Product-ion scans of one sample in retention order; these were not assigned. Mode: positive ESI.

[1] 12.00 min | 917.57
{226.95, 9999}
{227.95, 3003}
{255.19, 2411}
{293.11, 1976}
{294.94, 7431}
{311.29, 1937}
{351.11, 3398}
{362.92, 3242}
{430.92, 2925}
{551.20, 4585}
{551.27, 2095}
{565.26, 2213}
{566.89, 2213}
{579.29, 3242}
{627.21, 3320}
{644.59, 5888}
{645.24, 6362}
{645.59, 3991}
{857.61, 2727}
{860.63, 2490}
{914.68, 2372}
{917.62, 5375}

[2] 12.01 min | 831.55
{146.12, 469}
{158.96, 525}
{226.95, 2549}
{249.12, 478}
{267.09, 947}
{285.10, 825}
{301.23, 459}
{352.97, 478}
{354.88, 778}
{362.92, 1799}
{430.92, 749}
{503.49, 543}
{607.34, 628}
{692.82, 703}
{719.47, 2024}
{720.46, 1481}
{721.47, 600}
{815.23, 459}
{828.66, 506}
{829.58, 675}
{831.49, 525}
{831.59, 9999}

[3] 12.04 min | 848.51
{57.85, 934}
{158.96, 2286}
{186.12, 994}
{189.10, 875}
{189.14, 855}
{226.95, 9999}
{227.07, 835}
{229.02, 875}
{243.94, 875}
{251.09, 895}
{283.26, 994}
{362.92, 934}
{371.14, 934}
{430.91, 1034}
{457.36, 1053}
{513.05, 994}
{622.38, 994}
{808.02, 1153}
{814.59, 895}
{844.68, 1113}
{846.60, 1490}
{848.61, 1252}

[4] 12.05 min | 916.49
{88.76, 2171}
{226.95, 7240}
{249.15, 2262}
{265.97, 2851}
{279.16, 2126}
{293.17, 2262}
{294.94, 9999}
{374.89, 2262}
{380.31, 2534}
{488.88, 2126}
{498.89, 2171}
{525.93, 2534}
{527.36, 2217}
{566.20, 2262}
{566.90, 3484}
{617.15, 2217}
{644.59, 3484}
{645.59, 2262}
{898.76, 2262}
{912.79, 2126}
{913.76, 2489}
{914.66, 3755}

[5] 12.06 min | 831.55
{87.71, 505}
{146.12, 494}
{158.97, 505}
{176.67, 536}
{221.08, 453}
{226.95, 1256}
{227.97, 453}
{237.19, 453}
{241.10, 453}
{242.92, 710}
{267.09, 1143}
{285.10, 680}
{362.94, 638}
{592.36, 494}
{609.35, 546}
{649.28, 464}
{694.62, 556}
{719.47, 2636}
{720.46, 978}
{720.47, 834}
{721.47, 556}
{831.59, 9999}

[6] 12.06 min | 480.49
{67.16, 481}
{158.16, 412}
{186.68, 402}
{214.21, 550}
{228.23, 500}
{240.90, 412}
{256.26, 1550}
{256.32, 402}
{277.14, 804}
{284.29, 432}
{294.93, 432}
{324.32, 471}
{340.38, 491}
{341.36, 451}
{353.09, 392}
{388.28, 638}
{413.82, 471}
{441.30, 785}
{462.51, 520}
{478.50, 402}
{480.30, 530}
{480.51, 9999}

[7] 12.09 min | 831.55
{50.45, 888}
{133.06, 673}
{166.10, 644}
{200.95, 644}
{226.95, 1905}
{242.93, 688}
{285.09, 1089}
{300.98, 859}
{327.87, 659}
{362.09, 673}
{362.93, 1490}
{589.32, 1490}
{624.85, 1446}
{645.38, 1461}
{660.81, 659}
{704.58, 673}
{719.47, 1548}
{720.49, 1691}
{722.48, 1276}
{827.66, 716}
{831.49, 989}
{831.60, 9999}

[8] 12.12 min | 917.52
{158.97, 2287}
{191.11, 1437}
{198.26, 2053}
{226.95, 9999}
{294.94, 1994}
{295.95, 1907}
{297.18, 1378}
{306.89, 1495}
{335.20, 1612}
{362.92, 1525}
{411.31, 1466}
{430.90, 1407}
{448.23, 1437}
{453.91, 1612}
{549.57, 1466}
{551.21, 1495}
{551.26, 5190}
{627.20, 1407}
{644.60, 1759}
{746.47, 1847}
{830.55, 1495}
{917.59, 6127}

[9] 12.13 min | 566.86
{123.12, 862}
{131.77, 682}
{158.96, 4182}
{210.44, 669}
{226.95, 9999}
{242.24, 682}
{265.91, 862}
{282.32, 978}
{283.18, 746}
{294.94, 1493}
{294.98, 721}
{295.94, 837}
{362.93, 4724}
{430.91, 5419}
{431.91, 1210}
{432.93, 682}
{510.56, 914}
{530.54, 785}
{564.60, 1365}
{564.81, 1338}
{565.21, 656}
{566.62, 1609}

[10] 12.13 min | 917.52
{125.26, 1621}
{158.96, 3242}
{197.13, 1756}
{226.95, 9999}
{294.93, 2973}
{330.23, 1926}
{347.21, 1858}
{352.25, 1655}
{353.19, 1621}
{362.91, 2364}
{430.91, 2568}
{456.47, 2230}
{503.28, 1824}
{551.26, 2568}
{553.24, 2634}
{559.23, 1993}
{565.97, 1621}
{580.29, 1756}
{619.59, 1689}
{644.58, 2668}
{917.57, 6552}
{917.62, 3176}

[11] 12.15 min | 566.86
{86.43, 608}
{134.57, 823}
{149.14, 608}
{158.96, 2671}
{192.10, 684}
{224.97, 785}
{226.95, 9999}
{227.96, 1405}
{254.29, 987}
{284.30, 709}
{294.94, 3076}
{362.93, 7343}
{363.93, 798}
{430.91, 6899}
{431.92, 886}
{508.56, 620}
{521.59, 798}
{530.52, 1050}
{548.56, 646}
{566.56, 608}
{566.61, 975}
{566.62, 1759}

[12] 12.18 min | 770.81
{79.80, 900}
{90.97, 769}
{131.80, 668}
{158.96, 1771}
{226.95, 9999}
{227.96, 958}
{232.14, 682}
{294.95, 755}
{327.01, 711}
{341.12, 842}
{362.93, 4006}
{417.01, 900}
{430.91, 1626}
{441.76, 798}
{498.90, 3730}
{499.91, 900}
{566.89, 2148}
{634.87, 1510}
{673.26, 726}
{702.86, 740}
{706.63, 755}
{767.56, 711}

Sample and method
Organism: Cyanobacteria
MS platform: maXis
Study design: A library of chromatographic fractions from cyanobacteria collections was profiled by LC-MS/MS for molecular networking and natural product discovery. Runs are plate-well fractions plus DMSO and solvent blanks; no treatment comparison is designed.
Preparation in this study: Cyanobacterial extracts fractionated in 96-well plates, analyzed by LC-ESI-qToF MS/MS on a maXis instrument.
Sample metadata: method: LC-ESI-qToF MS/MS, maXis
Project: Cyanobacteria
